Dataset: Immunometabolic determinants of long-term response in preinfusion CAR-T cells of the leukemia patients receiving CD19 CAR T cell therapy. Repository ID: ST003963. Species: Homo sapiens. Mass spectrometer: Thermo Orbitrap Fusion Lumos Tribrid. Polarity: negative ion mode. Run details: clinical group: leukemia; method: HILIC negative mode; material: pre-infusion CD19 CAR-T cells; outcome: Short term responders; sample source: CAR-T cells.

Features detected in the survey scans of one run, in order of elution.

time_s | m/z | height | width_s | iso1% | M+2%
540 | 482.0098 | 5.6e4 | 5 | - | -
540 | 195.0343 | 5.2e4 | 12 | - | -
540 | 466.8016 | 5.1e4 | 11 | - | -
540 | 330.9528 | 4.9e4 | 12 | - | -
540 | 330.8698 | 4.0e4 | 12 | - | -
540 | 315.8798 | 3.5e4 | 8 | - | -
540 | 177.0341 | 3.1e4 | 4 | - | -
541 | 554.8234 | 7.3e4 | 8 | - | -
541 | 298.9313 | 6.7e4 | 8 | - | -
541 | 243.8637 | 4.9e4 | 14 | - | -
541 | 212.9106 | 4.7e4 | 12 | - | -
541 | 238.9107 | 4.6e4 | 3 | - | -
541 | 564.7785 | 3.5e4 | 10 | - | -
541 | 308.8873 | 3.4e4 | 11 | - | -
541 | 87.0088 | 3.1e5 | 2 | - | -
541 | 133.0143 | 2.1e5 | 30 | - | -
541 | 140.0118 | 2.0e5 | 2 | - | -
541 | 356.9997 | 2.0e5 | 4 | - | -
541 | 95.0252 | 1.3e5 | 9 | - | -
541 | 378.9814 | 1.0e5 | 5 | - | -
541 | 265.9289 | 6.6e4 | 10 | - | -
541 | 429.0583 | 5.6e4 | 4 | - | -
541 | 96.9758 | 5.1e4 | 5 | - | -
541 | 423.0546 | 4.9e4 | 4 | - | -
541 | 260.9756 | 4.0e4 | 10 | - | -
541 | 357.9477 | 3.9e4 | 2 | - | -
541 | 156.9981 | 3.8e4 | 8 | - | -
541 | 576.8054 | 3.4e4 | 4 | - | -
542 | 166.9752 | 2.8e5 | 5 | - | -
542 | 325.0778 | 1.8e5 | 4 | - | -
542 | 179.0382 | 1.1e5 | 17 | - | -
542 | 259.9705 | 5.9e4 | 3 | - | -
542 | 196.9950 | 3.3e4 | 8 | - | -
543 | 88.0041 | 2.3e5 | 9 | - | -
543 | 156.0015 | 3.4e4 | 83 | - | -
543 | 111.0200 | 3.2e5 | 11 | - | -
543 | 202.4716 | 1.2e5 | 4 | - | -
543 | 577.0042 | 6.3e4 | 4 | - | -
544 | 597.0227 | 2.4e5 | 8 | 17 | -
544 | 173.0092 | 2.4e5 | 57 | - | -
544 | 575.0404 | 1.5e5 | 7 | - | -
544 | 525.0867 | 1.3e5 | 4 | - | -
544 | 399.0605 | 4.4e4 | 8 | - | -
544 | 694.9987 | 4.2e4 | 8 | - | -
544 | 129.0558 | 1.7e5 | 43 | - | -
544 | 201.3520 | 1.5e5 | 5 | - | -
544 | 673.0175 | 8.8e4 | 7 | - | -
544 | 289.0684 | 6.3e4 | 4 | - | -
544 | 133.0021 | 4.7e4 | 18 | - | -
544 | 606.9774 | 3.0e4 | 4 | - | -
545 | 194.0388 | 2.9e5 | 59 | - | -
545 | 439.1076 | 2.7e5 | 6 | - | -
545 | 617.1352 | 2.7e5 | 5 | 24 | -
545 | 201.6853 | 2.6e5 | 8 | - | -
545 | 113.0214 | 2.3e5 | 14 | - | -
545 | 201.6800 | 1.5e5 | 5 | - | -
545 | 201.0713 | 1.4e5 | 7 | - | -
545 | 553.0588 | 1.3e5 | 5 | - | -
545 | 89.2777 | 1.1e5 | 5 | - | -
545 | 89.8125 | 7.3e4 | 3 | - | -
545 | 457.0297 | 7.1e4 | 5 | - | -
545 | 212.9709 | 6.7e4 | 9 | - | -
545 | 413.0247 | 5.0e4 | 5 | - | -
545 | 112.9833 | 4.6e4 | 7 | - | -
545 | 79.4697 | 4.3e4 | 3 | - | -
545 | 498.1237 | 4.1e4 | 3 | - | -
546 | 111.0201 | 3.3e5 | 4 | - | -
546 | 129.0194 | 2.4e5 | 37 | - | -
546 | 202.1055 | 2.1e5 | 5 | - | -
546 | 478.0665 | 2.0e5 | 8 | 38 | -
546 | 85.0295 | 1.4e5 | 60 | - | -
546 | 89.2759 | 1.3e5 | 6 | - | -
546 | 131.0351 | 8.5e4 | 8 | - | -
546 | 199.0218 | 7.3e4 | 6 | - | -
546 | 205.2063 | 7.2e4 | 5 | - | -
546 | 520.1061 | 5.9e4 | 5 | - | -
546 | 411.0232 | 5.0e4 | 6 | - | -
546 | 79.4708 | 4.1e4 | 3 | - | -
546 | 511.0001 | 3.1e4 | 8 | - | -
546 | 94.9951 | 3.0e4 | 12 | - | -
546 | 89.5269 | 2.9e4 | 4 | - | -
546 | 112.9994 | 2.8e5 | 4 | - | -
546 | 114.0277 | 2.8e5 | 8 | - | -
546 | 116.0255 | 2.0e5 | 14 | - | -
546 | 289.0333 | 1.8e5 | 6 | - | -
546 | 112.0152 | 1.4e5 | 62 | - | -
546 | 201.6809 | 1.3e5 | 4 | - | -
546 | 723.2034 | 1.2e5 | 7 | - | -
546 | 739.1636 | 5.0e4 | 5 | - | -
546 | 509.0012 | 4.3e4 | 5 | - | -
546 | 136.9912 | 4.2e4 | 15 | - | -
546 | 118.0413 | 3.5e4 | 5 | - | -
546 | 580.0483 | 3.0e4 | 3 | - | -
547 | 499.0449 | 4.4e4 | 8 | - | -
547 | 120.0605 | 3.8e4 | 37 | - | -
547 | 87.0088 | 3.0e5 | 2 | - | -
547 | 119.0171 | 2.4e5 | 9 | - | -
547 | 191.0118 | 2.2e5 | 8 | - | -
547 | 95.0252 | 1.4e5 | 9 | - | -
547 | 252.9523 | 4.3e4 | 4 | - | -
547 | 194.0279 | 4.2e4 | 21 | - | -
548 | 173.1045 | 2.5e5 | 6 | - | -
548 | 178.2937 | 7.8e4 | 9 | - | -
548 | 232.9522 | 7.2e4 | 7 | - | -
548 | 131.0827 | 6.6e4 | 10 | - | -
548 | 112.9993 | 2.8e5 | 5 | - | -
548 | 229.0121 | 4.2e4 | 12 | - | -
548 | 293.0634 | 3.9e4 | 3 | - | -
548 | 543.0980 | 2.9e4 | 4 | - | -
549 | 88.0041 | 2.1e5 | 5 | - | -
549 | 290.9680 | 6.6e4 | 5 | - | -
549 | 325.0346 | 4.4e4 | 4 | - | -
549 | 461.0780 | 3.8e4 | 9 | - | -
549 | 133.0520 | 3.1e4 | 16 | - | -
550 | 91.0302 | 1.5e5 | 2 | - | -
550 | 237.9888 | 1.3e5 | 14 | - | -
550 | 131.0350 | 7.0e4 | 5 | - | -
550 | 726.0361 | 4.0e4 | 3 | - | -
550 | 463.0666 | 3.8e4 | 7 | - | -
550 | 184.9858 | 2.7e5 | 7 | - | -
550 | 628.0581 | 8.8e4 | 4 | 22 | -
550 | 194.9383 | 5.8e4 | 5 | - | -
550 | 357.9475 | 5.4e4 | 12 | - | -
550 | 194.9367 | 5.2e4 | 7 | - | -
550 | 444.8201 | 4.5e4 | 12 | - | -
550 | 178.9402 | 3.1e4 | 13 | - | -
550 | 96.9639 | 3.0e4 | 5 | - | -
550 | 317.0582 | 2.9e4 | 7 | - | -
551 | 145.0983 | 1.0e5 | 6 | - | -
551 | 114.0276 | 2.6e5 | 13 | 8 | -
551 | 124.0404 | 1.5e5 | 131 | 10 | -
551 | 244.1416 | 5.4e4 | 6 | - | -
551 | 480.1836 | 4.0e4 | 6 | - | -
552 | 111.0200 | 3.2e5 | 6 | - | -
552 | 179.0382 | 1.2e5 | 59 | - | -
552 | 259.9705 | 1.0e5 | 14 | - | -
552 | 532.8411 | 5.4e4 | 21 | - | -
552 | 467.0356 | 4.1e4 | 5 | - | -
552 | 243.8637 | 4.0e4 | 11 | - | -
552 | 159.9652 | 2.8e4 | 13 | - | -
553 | 236.9027 | 2.2e5 | 11 | - | -
553 | 334.8797 | 1.4e5 | 10 | - | -
553 | 314.8801 | 9.9e4 | 9 | - | -
553 | 363.0348 | 7.1e4 | 4 | - | -
553 | 98.9738 | 6.3e4 | 5 | - | -
553 | 196.9510 | 4.2e4 | 11 | - | -
553 | 316.9678 | 2.9e4 | 14 | - | -
553 | 414.8458 | 2.8e4 | 9 | - | -
553 | 101.0244 | 1.6e5 | 5 | - | -
553 | 322.0447 | 6.9e4 | 5 | - | -
553 | 296.8696 | 4.2e4 | 9 | - | -
553 | 222.0150 | 3.8e4 | 19 | - | -
554 | 613.1405 | 1.4e5 | 4 | 27 | -
554 | 96.9726 | 1.0e5 | 10 | - | -
554 | 195.0555 | 6.6e4 | 30 | - | -
554 | 87.0088 | 2.9e5 | 7 | - | -
554 | 280.0356 | 1.0e5 | 18 | - | -
554 | 346.8428 | 6.6e4 | 11 | - | -
554 | 175.9464 | 5.9e4 | 10 | - | -
555 | 320.0624 | 1.5e5 | 4 | - | -
555 | 412.8825 | 1.3e5 | 15 | - | -
555 | 434.8642 | 1.2e5 | 30 | - | -
555 | 302.0518 | 1.0e5 | 4 | - | -
555 | 426.0226 | 7.5e4 | 13 | - | -
555 | 78.9615 | 7.3e4 | 7 | - | -
555 | 337.0826 | 6.8e4 | 3 | - | -
555 | 409.0757 | 4.3e4 | 12 | - | -
555 | 278.9496 | 4.1e4 | 10 | - | -
555 | 379.9297 | 3.9e4 | 11 | - | -
555 | 202.1151 | 3.4e4 | 5 | - | -
555 | 356.8618 | 3.1e4 | 15 | - | -
555 | 191.0394 | 3.1e4 | 13 | - | -
555 | 240.0511 | 2.9e4 | 2 | - | -
555 | 85.0044 | 3.1e5 | 5 | - | -
555 | 111.0200 | 3.1e5 | 13 | - | -
555 | 112.9993 | 2.9e5 | 34 | - | -
555 | 95.0251 | 1.4e5 | 26 | - | -
555 | 91.0302 | 1.4e5 | 8 | - | -
555 | 168.0432 | 1.3e5 | 20 | - | -
555 | 252.9243 | 1.1e5 | 10 | - | -
555 | 112.9373 | 1.1e5 | 4 | - | -
555 | 265.9289 | 9.8e4 | 12 | - | -
555 | 204.0141 | 4.9e4 | 5 | - | -
555 | 246.9502 | 4.9e4 | 10 | - | -
555 | 296.8946 | 3.7e4 | 9 | - | -
555 | 177.0342 | 3.3e4 | 29 | - | -
555 | 258.9501 | 3.1e4 | 5 | - | -
556 | 198.9839 | 2.5e5 | 13 | - | -
556 | 276.8951 | 7.3e4 | 33 | - | -
556 | 176.9433 | 4.9e4 | 10 | - | -
556 | 255.9128 | 3.6e4 | 11 | - | -
556 | 250.1447 | 3.1e4 | 56 | - | -
556 | 128.0354 | 2.2e5 | 9 | - | -
556 | 124.0404 | 1.6e5 | 7 | - | -
556 | 234.9137 | 1.5e5 | 11 | - | -
556 | 73.0295 | 1.3e5 | 60 | - | -
556 | 456.8463 | 1.2e5 | 33 | - | -
556 | 96.9729 | 1.0e5 | 6 | - | -
556 | 238.9105 | 6.2e4 | 8 | - | -
556 | 196.9767 | 5.4e4 | 4 | - | -
556 | 466.8015 | 4.7e4 | 11 | - | -
556 | 280.9208 | 2.9e4 | 32 | - | -
556 | 298.8769 | 2.9e4 | 8 | - | -
556 | 194.9067 | 2.8e4 | 8 | - | -
557 | 119.0170 | 2.6e5 | 48 | - | -
557 | 116.9286 | 2.3e5 | 11 | - | -
557 | 318.8767 | 1.0e5 | 29 | - | -
557 | 355.0883 | 8.6e4 | 5 | - | -
557 | 201.6815 | 6.6e4 | 5 | - | -
557 | 554.8224 | 4.8e4 | 20 | - | -
557 | 373.0987 | 3.2e4 | 5 | - | -
557 | 275.0885 | 1.3e5 | 4 | - | -
557 | 195.0343 | 5.2e4 | 36 | - | -
557 | 282.9580 | 2.8e4 | 7 | - | -
558 | 191.0101 | 1.4e5 | 14 | - | -
558 | 242.0798 | 1.4e5 | 19 | - | -
558 | 260.9756 | 6.3e4 | 35 | - | -
558 | 98.9737 | 5.4e4 | 2 | - | -
558 | 89.0213 | 3.7e4 | 29 | - | -
558 | 89.8136 | 3.1e4 | 5 | - | -
559 | 85.0044 | 3.0e5 | 4 | - | -
559 | 202.0581 | 1.9e5 | 3 | - | -
560 | 91.0302 | 1.4e5 | 4 | - | -
560 | 587.0299 | 9.9e4 | 4 | 21 | -
560 | 200.9454 | 5.7e4 | 6 | - | -
560 | 293.9972 | 4.1e4 | 30 | - | -
560 | 685.0067 | 4.1e4 | 3 | - | -
560 | 216.9188 | 3.1e5 | 5 | - | -
560 | 455.0715 | 1.7e5 | 4 | 11 | -
560 | 98.0247 | 1.1e5 | 22 | - | -
560 | 79.9573 | 1.1e5 | 5 | - | -
560 | 254.9039 | 1.1e5 | 4 | - | -
560 | 96.9635 | 8.0e4 | 5 | - | -
560 | 265.9193 | 7.7e4 | 5 | - | -
560 | 314.8957 | 6.0e4 | 5 | - | -
560 | 252.9422 | 4.2e4 | 4 | - | -
560 | 196.9329 | 4.0e4 | 4 | - | -
561 | 174.9375 | 3.2e5 | 5 | - | -
561 | 216.9092 | 1.4e5 | 3 | - | -
561 | 238.9008 | 1.1e5 | 6 | - | -
561 | 96.9627 | 1.0e5 | 4 | - | -
561 | 98.9643 | 9.4e4 | 5 | - | -
561 | 97.9595 | 9.3e4 | 5 | - | -
561 | 178.9633 | 6.0e4 | 5 | - | -
561 | 196.9237 | 5.8e4 | 3 | - | -
561 | 299.0185 | 4.5e4 | 29 | - | -
561 | 288.9869 | 4.4e4 | 4 | - | -
561 | 336.8775 | 8.7e4 | 5 | - | -
561 | 358.8594 | 4.6e4 | 6 | - | -
561 | 261.0728 | 2.8e4 | 5 | - | -
562 | 87.0088 | 2.7e5 | 4 | - | -
562 | 140.0118 | 1.9e5 | 3 | - | -
562 | 294.9934 | 1.5e5 | 29 | - | -
562 | 131.0350 | 7.3e4 | 11 | - | -
562 | 337.0404 | 3.7e4 | 28 | - | -
562 | 113.0214 | 1.8e5 | 4 | - | -
562 | 354.0612 | 6.6e4 | 4 | - | -
563 | 588.0749 | 3.9e4 | 4 | - | -
564 | 87.0088 | 2.9e5 | 8 | - | -
564 | 101.0245 | 1.8e5 | 5 | - | -
564 | 202.0485 | 4.4e4 | 6 | - | -
565 | 191.0116 | 1.3e5 | 14 | - | -
565 | 156.9980 | 4.0e4 | 41 | - | -
566 | 114.0276 | 2.3e5 | 4 | - | -
566 | 91.0302 | 1.3e5 | 4 | - | -
566 | 338.0663 | 6.3e4 | 3 | - | -
566 | 174.9542 | 3.2e4 | 11 | - | -
566 | 519.1568 | 3.0e4 | 5 | - | -
567 | 85.0044 | 3.1e5 | 65 | - | -
567 | 116.9286 | 2.6e5 | 34 | - | -
567 | 234.9137 | 1.6e5 | 20 | - | -
567 | 455.0807 | 7.7e4 | 13 | - | -
567 | 202.0445 | 7.5e4 | 5 | - | -
567 | 202.0549 | 6.4e4 | 3 | - | -
567 | 195.0365 | 4.9e4 | 18 | - | -
568 | 124.0405 | 1.6e5 | 10 | - | -
568 | 131.0350 | 7.5e4 | 6 | - | -
568 | 96.9759 | 7.6e4 | 3 | - | -
568 | 282.9577 | 2.9e4 | 20 | - | -
569 | 450.8290 | 2.8e4 | 8 | - | -
569 | 117.0194 | 2.9e5 | 13 | - | -
569 | 98.9739 | 5.1e4 | 24 | - | -
570 | 101.0245 | 1.6e5 | 9 | - | -
570 | 114.0197 | 1.3e5 | 26 | - | -
570 | 201.9866 | 3.1e4 | 35 | - | -
570 | 128.0354 | 2.1e5 | 11 | - | -
570 | 191.0393 | 3.4e4 | 9 | - | -
571 | 114.0276 | 2.2e5 | 7 | - | -
571 | 270.8476 | 2.8e4 | 30 | - | -
571 | 87.0088 | 2.9e5 | 73 | - | -
571 | 129.0194 | 2.0e5 | 18 | - | -
571 | 334.8731 | 7.6e4 | 22 | - | -
571 | 212.9104 | 5.6e4 | 110 | - | -
571 | 202.0390 | 3.5e4 | 4 | - | -
571 | 576.8049 | 3.5e4 | 19 | - | -
572 | 129.0558 | 1.6e5 | 4 | - | -
572 | 310.9021 | 5.0e4 | 24 | - | -
572 | 258.9500 | 3.0e4 | 22 | - | -
572 | 115.0401 | 2.2e5 | 23 | - | -
572 | 201.6829 | 5.9e4 | 3 | - | -
572 | 358.8695 | 4.0e4 | 20 | - | -
572 | 286.9450 | 3.8e4 | 20 | - | -
573 | 117.0194 | 2.2e5 | 4 | - | -
573 | 292.8915 | 8.4e4 | 24 | - | -
573 | 368.8246 | 5.4e4 | 21 | - | -
573 | 202.0516 | 5.3e4 | 3 | - | -
573 | 314.9277 | 3.9e4 | 21 | - | -
573 | 338.8988 | 3.6e4 | 29 | - | -
573 | 260.8924 | 2.9e4 | 20 | - | -
573 | 179.8922 | 2.9e4 | 34 | - | -
573 | 252.9242 | 1.2e5 | 20 | - | -
573 | 299.9579 | 8.0e4 | 47 | - | -
573 | 131.0350 | 7.2e4 | 5 | - | -
573 | 604.0701 | 2.9e4 | 3 | - | -
573 | 586.7600 | 2.8e4 | 32 | - | -
574 | 308.8871 | 4.9e4 | 36 | - | -
574 | 248.8659 | 3.0e4 | 22 | - | -
574 | 88.0040 | 2.3e5 | 27 | - | -
574 | 121.0296 | 2.1e5 | 14 | - | -
575 | 111.0200 | 3.1e5 | 5 | - | -
575 | 101.0245 | 1.5e5 | 12 | - | -
575 | 318.5119 | 7.9e4 | 4 | - | -
576 | 232.9246 | 3.2e5 | 63 | - | -
576 | 128.0354 | 1.9e5 | 10 | - | -
576 | 191.0114 | 1.3e5 | 3 | - | -
576 | 256.9611 | 8.9e4 | 43 | - | -
576 | 233.9242 | 5.6e4 | 46 | - | -
576 | 166.9839 | 2.8e4 | 96 | - | -
576 | 298.9315 | 9.1e4 | 33 | - | -
576 | 330.8694 | 5.3e4 | 22 | - | -
576 | 234.9214 | 4.6e4 | 25 | - | -
576 | 195.0365 | 3.6e4 | 5 | - | -
577 | 96.9758 | 6.5e4 | 3 | - | -
577 | 263.9397 | 4.5e4 | 28 | - | -
577 | 371.0830 | 7.6e4 | 5 | - | -
577 | 202.0487 | 5.0e4 | 7 | - | -
578 | 124.1220 | 2.0e5 | 7 | - | -
578 | 131.0349 | 6.8e4 | 2 | - | -
578 | 201.3522 | 3.6e4 | 16 | - | -
578 | 178.2915 | 3.5e4 | 11 | - | -
578 | 129.0558 | 1.6e5 | 6 | 10 | -
578 | 256.8956 | 3.8e4 | 32 | - | -
578 | 376.8547 | 2.9e4 | 32 | - | -
579 | 579.0274 | 1.1e5 | 3 | - | -
579 | 201.6865 | 6.1e4 | 7 | - | -
579 | 292.9458 | 3.9e4 | 33 | - | -
579 | 274.9053 | 3.7e4 | 22 | - | -
579 | 488.7834 | 2.9e4 | 19 | - | -
579 | 478.8281 | 2.8e4 | 18 | - | -
580 | 143.0714 | 1.1e5 | 22 | - | -
580 | 131.0350 | 7.1e4 | 3 | - | -
581 | 191.0119 | 9.2e4 | 4 | - | -
581 | 96.9759 | 7.5e4 | 4 | - | -
581 | 208.9210 | 2.8e4 | 17 | - | -
583 | 111.0200 | 3.3e5 | 11 | - | -
583 | 129.0558 | 1.6e5 | 4 | - | -
583 | 72.9931 | 1.2e5 | 68 | - | -
583 | 434.8517 | 4.3e4 | 7 | - | -
584 | 95.0251 | 1.4e5 | 8 | - | -
584 | 196.9947 | 9.7e4 | 63 | - | -
584 | 258.9263 | 7.8e4 | 22 | - | -
584 | 314.8931 | 5.6e4 | 23 | - | -
584 | 173.9576 | 4.7e4 | 60 | - | -
584 | 174.9545 | 4.1e4 | 57 | - | -
584 | 412.8704 | 3.8e4 | 5 | - | -
584 | 202.1120 | 3.8e4 | 7 | - | -
585 | 88.0040 | 2.5e5 | 28 | - | -
585 | 273.8910 | 5.1e4 | 22 | - | -
585 | 78.9610 | 4.3e4 | 9 | - | -
585 | 173.0041 | 3.4e4 | 27 | - | -
585 | 396.8957 | 2.8e4 | 14 | - | -
585 | 202.0445 | 5.9e4 | 6 | - | -
585 | 202.1151 | 3.0e4 | 13 | - | -
586 | 261.9644 | 3.8e4 | 21 | - | -
586 | 76.9700 | 3.2e4 | 32 | - | -
586 | 256.9456 | 3.8e4 | 22 | - | -
587 | 178.9602 | 2.4e5 | 21 | 12 | -
587 | 276.9370 | 1.4e5 | 23 | - | -
587 | 208.9343 | 1.2e5 | 20 | - | -
587 | 154.9474 | 1.0e5 | 70 | - | -
587 | 202.4736 | 7.5e4 | 17 | - | -
587 | 220.9707 | 6.3e4 | 22 | - | -
587 | 280.9083 | 5.1e4 | 25 | - | -
587 | 210.9312 | 5.1e4 | 20 | - | -
587 | 239.9823 | 3.9e4 | 21 | - | -
587 | 380.9093 | 3.1e4 | 17 | - | -
587 | 124.1219 | 2.0e5 | 5 | - | -
587 | 240.9788 | 4.3e4 | 20 | - | -
587 | 359.0147 | 3.6e4 | 19 | - | -
587 | 89.8136 | 3.0e4 | 13 | - | -
588 | 201.6826 | 6.3e4 | 5 | - | -
588 | 238.9812 | 2.8e5 | 22 | - | -
588 | 254.9484 | 1.9e5 | 21 | - | -
588 | 343.0372 | 8.0e4 | 14 | - | -
588 | 314.9153 | 3.5e4 | 20 | - | -
588 | 292.9039 | 3.1e4 | 21 | - | -
589 | 260.9631 | 2.3e5 | 26 | - | -
589 | 283.0285 | 1.9e5 | 25 | 18 | -
589 | 379.0039 | 1.1e5 | 16 | 37 | 31
589 | 202.0994 | 9.6e4 | 9 | - | -
